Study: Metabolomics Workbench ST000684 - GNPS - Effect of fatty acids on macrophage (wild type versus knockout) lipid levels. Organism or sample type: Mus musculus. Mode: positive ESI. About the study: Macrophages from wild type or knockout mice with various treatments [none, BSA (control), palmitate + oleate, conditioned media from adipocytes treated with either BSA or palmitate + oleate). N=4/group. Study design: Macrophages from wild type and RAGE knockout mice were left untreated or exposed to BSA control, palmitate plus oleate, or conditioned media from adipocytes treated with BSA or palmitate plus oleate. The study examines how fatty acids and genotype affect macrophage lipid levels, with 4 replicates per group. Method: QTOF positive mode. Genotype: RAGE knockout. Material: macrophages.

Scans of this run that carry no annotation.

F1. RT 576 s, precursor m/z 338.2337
* [321.315,173]
* [321.207,28]
* [303.306,126]
* [296.194,53]
* [279.161,59]
* [254.146,40]
* [240.234,26]
* [205.189,48]
* [205.088,32]
* [149.133,29]
* [149.022,101]
* [125.097,37]
* [111.077,28]
* [88.113,31]
* [69.072,31]
* [60.083,275]
* [60.065,133]
* [59.063,999]

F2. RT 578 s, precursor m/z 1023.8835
* [1023.881,999]
* [769.657,13]
* [767.625,10]
* [739.611,6]
* [184.072,116]
* [59.063,8]

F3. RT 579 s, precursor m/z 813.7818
* [813.779,999]
* [796.637,20]
* [795.689,9]
* [740.689,16]
* [722.687,12]
* [674.646,7]
* [629.543,23]
* [628.538,75]
* [627.537,6]
* [606.557,5]
* [341.304,5]
* [207.996,6]
* [197.081,19]
* [184.073,60]

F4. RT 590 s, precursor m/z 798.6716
* [798.668,999]
* [796.205,5]
* [781.679,5]
* [781.635,10]
* [780.688,5]
* [755.510,6]
* [747.512,5]
* [725.708,7]
* [657.562,8]
* [613.540,11]
* [544.448,9]
* [522.455,5]
* [408.310,7]
* [391.284,89]
* [279.160,10]
* [181.088,6]
* [167.035,6]
* [149.023,17]

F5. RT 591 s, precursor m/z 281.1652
* [281.166,197]
* [239.154,11]
* [207.091,180]
* [206.088,70]
* [205.088,31]
* [151.028,999]
* [150.027,802]
* [149.023,580]
* [123.033,30]
* [122.030,48]
* [121.028,37]
* [94.038,11]
* [93.033,15]

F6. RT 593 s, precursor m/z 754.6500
* [737.620,62]
* [719.723,65]
* [719.680,115]
* [656.571,37]
* [613.516,75]
* [565.525,51]
* [559.526,49]
* [551.493,40]
* [549.495,50]
* [537.486,369]
* [523.477,244]
* [509.454,999]
* [495.439,650]
* [481.425,530]
* [467.394,93]
* [409.378,228]
* [362.271,71]
* [327.314,104]

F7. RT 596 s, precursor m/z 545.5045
* [545.504,999]
* [543.774,7]
* [509.469,22]
* [508.962,42]
* [123.117,46]

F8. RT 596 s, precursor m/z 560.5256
* [560.524,999]
* [524.462,6]
* [523.986,11]
* [523.961,6]
* [501.130,8]
* [498.872,12]
* [397.295,7]
* [123.118,35]

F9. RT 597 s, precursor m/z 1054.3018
* [1054.296,999]
* [1037.268,13]
* [577.122,8]
* [503.109,47]
* [429.089,65]
* [415.035,17]
* [400.991,5]
* [369.123,10]
* [355.069,124]
* [341.017,24]
* [295.104,11]
* [281.052,50]
* [267.002,6]
* [221.084,29]
* [207.030,9]
* [184.073,19]
* [147.066,6]

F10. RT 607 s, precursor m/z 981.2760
* [981.274,999]
* [964.280,10]
* [946.815,16]
* [928.804,12]
* [925.771,15]
* [504.104,26]
* [503.112,36]
* [430.089,39]
* [429.087,54]
* [416.031,12]
* [415.039,14]
* [356.059,19]
* [355.070,53]
* [341.015,25]
* [295.099,9]
* [282.053,19]
* [281.051,45]
* [221.083,19]

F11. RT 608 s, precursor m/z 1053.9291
* [1053.927,999]
* [1037.263,7]
* [797.704,6]
* [769.655,24]
* [577.137,10]
* [503.104,27]
* [429.089,30]
* [415.041,5]
* [355.068,59]
* [341.020,10]
* [295.098,8]
* [281.050,23]
* [221.084,12]
* [184.072,104]

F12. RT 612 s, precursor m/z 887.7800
* [887.782,999]
* [870.792,10]
* [870.724,10]
* [870.356,26]
* [869.877,10]
* [615.895,120]
* [614.894,133]
* [613.912,13]
* [613.886,46]
* [583.834,165]
* [582.836,236]
* [581.865,12]
* [581.840,102]
* [564.506,12]
* [59.063,23]

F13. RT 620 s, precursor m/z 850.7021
* [850.691,51]
* [833.757,116]
* [815.663,214]
* [799.634,115]
* [605.542,171]
* [604.541,120]
* [603.540,32]
* [579.526,677]
* [578.522,593]
* [577.513,999]
* [576.507,713]
* [575.497,252]
* [553.508,116]
* [552.506,118]
* [551.496,911]
* [550.491,863]
* [549.486,283]
* [547.345,45]

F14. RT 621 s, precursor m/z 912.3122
* [912.313,999]
* [895.776,18]
* [894.865,20]
* [854.718,9]
* [627.532,9]
* [625.501,6]
* [613.893,29]
* [613.526,11]
* [612.882,86]
* [611.879,137]
* [610.875,128]
* [609.866,211]
* [608.861,238]
* [607.853,221]
* [606.852,10]
* [566.524,9]
* [565.531,6]
* [563.501,16]

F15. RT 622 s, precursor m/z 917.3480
* [917.343,999]
* [914.415,22]
* [615.897,8]
* [614.896,122]
* [613.889,631]
* [612.883,796]
* [611.879,166]
* [610.927,13]
* [610.873,10]

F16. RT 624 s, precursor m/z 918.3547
* [918.349,941]
* [915.420,56]
* [615.895,135]
* [615.705,17]
* [615.524,82]
* [614.897,325]
* [613.889,999]
* [612.883,379]
* [611.914,68]

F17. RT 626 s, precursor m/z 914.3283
* [914.325,999]
* [911.402,12]
* [614.890,23]
* [613.892,144]
* [612.885,312]
* [611.878,484]
* [610.872,561]
* [609.865,515]
* [608.860,68]

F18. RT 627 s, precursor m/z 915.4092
* [912.412,23]
* [614.893,60]
* [613.890,388]
* [612.884,773]
* [611.877,999]
* [610.871,919]
* [609.867,150]

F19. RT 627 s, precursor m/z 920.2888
* [917.389,19]
* [632.856,17]
* [616.900,66]
* [615.897,999]
* [614.895,926]
* [613.891,422]
* [612.881,35]

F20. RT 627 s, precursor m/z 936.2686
* [936.265,999]
* [930.751,6]
* [919.829,9]
* [919.790,6]
* [918.921,9]
* [918.878,7]
* [918.780,11]
* [901.839,13]
* [901.754,9]
* [829.662,11]
* [772.800,5]
* [632.645,26]
* [591.536,23]

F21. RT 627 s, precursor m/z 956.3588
* [956.361,999]
* [939.783,18]
* [699.539,117]
* [673.518,116]
* [647.492,6]
* [611.536,23]
* [609.518,10]
* [387.292,7]
* [59.063,40]

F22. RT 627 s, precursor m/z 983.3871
* [983.395,999]
* [966.790,80]
* [925.332,94]
* [925.303,91]
* [924.325,69]
* [923.309,267]
* [920.618,36]
* [726.558,99]
* [725.540,46]
* [700.567,38]
* [700.532,126]
* [699.531,118]
* [638.585,32]
* [638.558,59]
* [637.552,62]
* [636.545,54]
* [430.089,38]
* [88.113,81]

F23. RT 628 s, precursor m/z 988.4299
* [988.427,999]
* [971.861,22]
* [971.757,10]
* [930.756,19]
* [922.294,19]
* [920.271,5]
* [906.781,8]
* [906.746,14]
* [715.622,7]
* [643.567,6]
* [641.549,7]
* [612.869,15]
* [88.113,90]

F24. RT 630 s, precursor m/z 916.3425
* [916.340,999]
* [913.413,5]
* [899.954,5]
* [831.735,6]
* [798.791,9]
* [614.896,16]
* [613.891,157]
* [612.885,395]
* [611.879,398]
* [610.873,35]

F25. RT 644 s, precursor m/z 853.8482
* [851.101,26]
* [780.758,90]
* [714.710,26]
* [608.568,24]
* [580.538,999]
* [579.535,545]
* [566.521,95]
* [565.517,47]
* [552.507,658]
* [551.503,377]
* [239.237,15]

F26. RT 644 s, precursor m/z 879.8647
* [877.004,16]
* [862.797,39]
* [634.583,14]
* [607.564,15]
* [606.553,966]
* [605.550,452]
* [580.538,897]
* [579.534,488]
* [578.523,999]
* [577.519,522]
* [552.507,128]
* [551.501,75]

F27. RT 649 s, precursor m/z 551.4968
* [491.348,273]
* [301.141,240]
* [273.111,102]
* [239.234,999]
* [95.084,120]
* [58.072,70]

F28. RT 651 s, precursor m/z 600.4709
* [598.538,65]
* [583.530,64]
* [583.494,915]
* [583.425,298]
* [565.481,649]
* [453.357,63]
* [439.381,468]
* [415.257,999]
* [383.314,529]
* [327.257,80]
* [327.241,406]
* [309.237,550]
* [295.229,457]
* [277.215,220]
* [259.206,128]
* [221.141,65]
* [197.157,111]
* [133.085,151]

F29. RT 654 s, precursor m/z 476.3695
* [476.375,208]
* [459.294,587]
* [459.279,999]
* [441.329,50]
* [441.308,400]
* [417.246,195]
* [393.192,189]
* [357.193,135]
* [229.140,72]
* [177.115,190]
* [133.086,330]
* [125.059,107]
* [89.060,259]
* [88.115,212]
* [88.109,89]
* [86.070,77]
* [74.092,41]
* [59.064,55]

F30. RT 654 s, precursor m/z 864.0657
* [847.794,21]
* [846.793,245]
* [604.543,19]
* [592.575,20]
* [591.563,94]
* [590.557,999]
* [589.553,438]
* [579.530,26]
* [578.522,224]
* [577.518,81]
* [565.542,48]
* [564.542,638]
* [563.539,327]
* [562.527,15]
* [308.300,12]
